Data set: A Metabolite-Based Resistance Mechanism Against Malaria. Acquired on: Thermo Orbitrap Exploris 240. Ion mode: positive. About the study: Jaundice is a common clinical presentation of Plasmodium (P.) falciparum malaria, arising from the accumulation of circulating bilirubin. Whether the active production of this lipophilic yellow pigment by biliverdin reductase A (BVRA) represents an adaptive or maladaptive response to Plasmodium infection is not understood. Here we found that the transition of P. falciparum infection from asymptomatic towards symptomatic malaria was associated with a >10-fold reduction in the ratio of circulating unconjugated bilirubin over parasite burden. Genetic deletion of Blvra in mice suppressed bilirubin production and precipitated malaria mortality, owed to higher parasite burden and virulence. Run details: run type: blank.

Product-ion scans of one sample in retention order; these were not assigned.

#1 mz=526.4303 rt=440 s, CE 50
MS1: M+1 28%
66.1211 -> 77.4, 82.1811 -> 73.9, 89.0597 -> 86.2, 103.6426 -> 66.2, 134.4640 -> 76.9, 245.7682 -> 100.0, 450.1312 -> 85.8

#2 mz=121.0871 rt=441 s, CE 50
49.3828 -> 11.7, 58.4599 -> 10.6, 65.5558 -> 9.3, 71.6635 -> 9.7, 74.0785 -> 100.0, 104.6851 -> 11.2, 110.7068 -> 9.7, 121.0875 -> 26.9

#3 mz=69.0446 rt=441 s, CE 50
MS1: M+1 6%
54.1197 -> 11.2, 60.1000 -> 10.7, 69.0447 -> 100.0

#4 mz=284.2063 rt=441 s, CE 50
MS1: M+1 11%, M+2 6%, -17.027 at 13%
59.4269 -> 100.0, 60.5522 -> 87.5, 81.2642 -> 91.8, 94.4721 -> 93.7, 155.5892 -> 95.3

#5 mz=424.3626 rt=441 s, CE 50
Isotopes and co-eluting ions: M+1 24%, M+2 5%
181.2679 -> 91.5, 182.7392 -> 95.0, 356.7791 -> 94.3, 413.3668 -> 100.0

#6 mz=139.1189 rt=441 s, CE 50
70.0650 -> 44.4, 92.1104 -> 79.7, 111.0916 -> 60.3, 121.0400 -> 100.0

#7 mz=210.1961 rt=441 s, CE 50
54.0661 -> 87.8, 71.5722 -> 100.0, 83.7907 -> 86.9, 136.2981 -> 91.9, 167.6620 -> 80.0, 181.7648 -> 90.8, 192.8362 -> 96.7, 193.7273 -> 82.7

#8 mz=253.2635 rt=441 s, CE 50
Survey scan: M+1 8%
57.1742 -> 52.2, 60.7680 -> 53.3, 78.0468 -> 48.9, 129.6842 -> 50.4, 253.2628 -> 100.0

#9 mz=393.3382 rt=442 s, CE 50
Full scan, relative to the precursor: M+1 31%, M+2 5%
94.9046 -> 16.6, 251.1667 -> 18.7, 268.2308 -> 14.1, 311.3256 -> 14.7, 322.2529 -> 100.0

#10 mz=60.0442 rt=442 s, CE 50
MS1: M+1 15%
42.0338 -> 1.9, 43.0178 -> 35.0, 60.0443 -> 100.0

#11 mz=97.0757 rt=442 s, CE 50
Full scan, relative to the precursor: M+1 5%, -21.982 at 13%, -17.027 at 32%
94.8111 -> 11.8, 97.0760 -> 100.0

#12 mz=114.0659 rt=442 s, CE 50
44.0495 -> 84.2, 72.0808 -> 41.4, 111.9991 -> 20.9, 114.0657 -> 100.0

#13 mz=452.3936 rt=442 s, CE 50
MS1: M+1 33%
79.9165 -> 86.4, 81.0876 -> 80.2, 249.7693 -> 82.6, 368.3771 -> 100.0

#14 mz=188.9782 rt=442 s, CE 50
44.4891 -> 88.8, 53.7128 -> 100.0, 80.4385 -> 94.6, 127.1942 -> 91.8

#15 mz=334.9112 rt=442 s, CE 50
58.8519 -> 94.4, 129.2453 -> 100.0, 212.2771 -> 96.3

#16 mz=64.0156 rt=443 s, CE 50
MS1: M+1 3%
40.5557 -> 87.1, 40.6455 -> 90.2, 40.9853 -> 100.0, 41.1896 -> 93.7, 43.0355 -> 96.2, 43.0943 -> 95.1, 45.1799 -> 94.9, 56.2822 -> 87.6

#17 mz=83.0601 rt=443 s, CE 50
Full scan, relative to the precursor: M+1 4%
42.0338 -> 100.0, 83.0603 -> 31.1

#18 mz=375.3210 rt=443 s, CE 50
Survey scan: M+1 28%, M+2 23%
94.3717 -> 100.0, 160.1926 -> 94.5, 263.1519 -> 84.3, 320.3608 -> 81.6

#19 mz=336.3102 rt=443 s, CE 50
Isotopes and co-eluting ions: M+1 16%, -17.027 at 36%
54.9848 -> 91.7, 68.6341 -> 88.1, 75.3367 -> 97.0, 80.1983 -> 86.6, 119.3140 -> 100.0

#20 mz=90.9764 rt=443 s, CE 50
129.3390 -> 91.1, 153.8315 -> 88.6, 173.5453 -> 100.0, 503.1205 -> 96.9, 1105.2325 -> 97.6

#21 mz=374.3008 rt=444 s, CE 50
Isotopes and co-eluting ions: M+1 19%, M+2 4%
61.4893 -> 88.0, 65.3429 -> 82.9, 69.5572 -> 82.2, 69.8619 -> 86.3, 73.2944 -> 79.6, 163.4363 -> 100.0, 215.7119 -> 79.9, 252.3339 -> 88.4, 266.6886 -> 87.2

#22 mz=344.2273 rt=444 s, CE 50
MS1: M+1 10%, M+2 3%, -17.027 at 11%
57.9251 -> 100.0

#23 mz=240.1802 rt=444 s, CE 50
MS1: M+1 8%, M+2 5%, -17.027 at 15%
61.6130 -> 87.2, 89.5665 -> 94.6, 132.1852 -> 84.3, 198.5626 -> 89.4, 207.5222 -> 100.0

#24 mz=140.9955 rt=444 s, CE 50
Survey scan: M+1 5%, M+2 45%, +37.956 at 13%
58.9328 -> 100.0, 76.6475 -> 71.7, 117.9695 -> 88.7

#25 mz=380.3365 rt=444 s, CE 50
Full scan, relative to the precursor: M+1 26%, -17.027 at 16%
175.3858 -> 100.0, 182.0453 -> 92.8, 330.6018 -> 94.8

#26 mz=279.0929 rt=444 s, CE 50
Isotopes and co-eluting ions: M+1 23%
94.7339 -> 68.2, 121.1587 -> 61.5, 219.0555 -> 68.8, 258.3911 -> 61.2, 279.0934 -> 100.0

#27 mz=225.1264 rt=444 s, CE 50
62.5788 -> 88.2, 71.1969 -> 100.0, 118.7713 -> 88.3, 166.2930 -> 96.1

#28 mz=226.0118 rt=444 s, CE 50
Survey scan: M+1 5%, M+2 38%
68.1985 -> 88.3, 74.7998 -> 91.8, 80.8717 -> 83.9, 95.7382 -> 100.0, 151.8563 -> 77.1

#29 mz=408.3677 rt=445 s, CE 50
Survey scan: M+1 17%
94.8644 -> 100.0, 101.1005 -> 91.1, 107.9152 -> 89.6, 320.7821 -> 84.1

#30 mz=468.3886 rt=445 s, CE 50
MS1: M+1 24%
89.0593 -> 100.0, 150.9993 -> 63.8, 248.7878 -> 65.9, 265.0865 -> 79.6
